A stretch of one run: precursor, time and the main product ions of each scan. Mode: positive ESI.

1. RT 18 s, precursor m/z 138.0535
72.9364(5) 78.0320(3) 81.0543(4) 81.9381(20) 82.0662(2) 83.9279(3) 92.0508(4) 96.0784(53) 97.0729(3) 108.9624(2)
109.9448(2) 110.0613(4) 120.0450(3) 138.0561(100)

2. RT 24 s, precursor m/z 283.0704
103.0752(25) 140.0240(14) 140.1051(22) 164.8674(7) 168.0812(32) 192.0477(69) 193.0527(53) 219.0837(51) 220.0765(21) 235.0779(15)
238.8783(6) 241.0286(49) 267.0147(27) 283.0701(100)

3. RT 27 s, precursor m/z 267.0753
83.0836(16) 85.0988(9) 203.0783(69) 211.1415(3) 223.0312(4) 225.0348(7) 226.8692(8) 267.0732(100)

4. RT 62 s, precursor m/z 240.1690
56.0237(5) 84.0142(16) 155.0842(7) 196.0984(100) 197.1054(8) 223.1088(13)

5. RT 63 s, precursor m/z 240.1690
58.0389(12) 84.0147(12) 154.0894(12) 169.0336(5) 196.0987(100) 197.1049(5) 223.1114(11)

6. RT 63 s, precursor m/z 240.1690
58.0395(4) 84.0156(24) 196.0995(100) 197.1023(14)

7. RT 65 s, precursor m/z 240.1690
84.0191(11) 97.0392(22) 159.0883(19) 182.0562(15) 196.1034(100) 196.9181(10) 197.1098(50) 223.1276(12) 223.9886(17)

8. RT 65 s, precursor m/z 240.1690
55.9944(13) 56.0308(10) 67.0210(6) 84.0227(100) 85.0517(3) 140.0446(3)

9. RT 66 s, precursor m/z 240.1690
58.0457(100) 84.0251(17) 85.0563(18) 86.0367(56) 155.0907(73) 171.0806(57) 182.0996(33) 194.9683(20) 196.1073(61) 199.0154(14)
210.0335(24) 222.1090(18) 223.9903(17) 225.1339(14)

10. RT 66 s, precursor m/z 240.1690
55.9953(4) 56.0300(12) 58.0478(12) 68.0301(11) 69.0316(10) 84.0237(100) 85.0247(5) 101.0727(3) 103.0328(5) 112.0541(3)
120.0207(3) 196.1026(5)

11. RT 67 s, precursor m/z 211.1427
70.0607(20) 71.0432(3) 113.0618(3) 126.0841(12) 127.0865(3) 128.0641(3) 143.1122(6) 153.0966(4) 155.0755(2) 183.1456(9)
195.0885(8) 195.1381(5) 196.0935(3) 211.1393(100)

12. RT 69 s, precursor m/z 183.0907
58.0626(12) 70.0616(99) 71.0653(10) 72.0759(16) 97.9639(9) 100.0840(11) 114.0864(14) 115.0536(11) 127.0820(25) 138.1226(91)
139.1234(11) 155.1491(100) 158.1121(10) 167.1094(29)

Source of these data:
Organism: Antarctic bacteria
MS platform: Agilent QTOF
Study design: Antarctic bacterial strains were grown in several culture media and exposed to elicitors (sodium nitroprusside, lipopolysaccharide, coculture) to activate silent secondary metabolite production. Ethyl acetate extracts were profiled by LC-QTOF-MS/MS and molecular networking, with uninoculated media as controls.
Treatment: sodium nitroprusside (SNP)
Project: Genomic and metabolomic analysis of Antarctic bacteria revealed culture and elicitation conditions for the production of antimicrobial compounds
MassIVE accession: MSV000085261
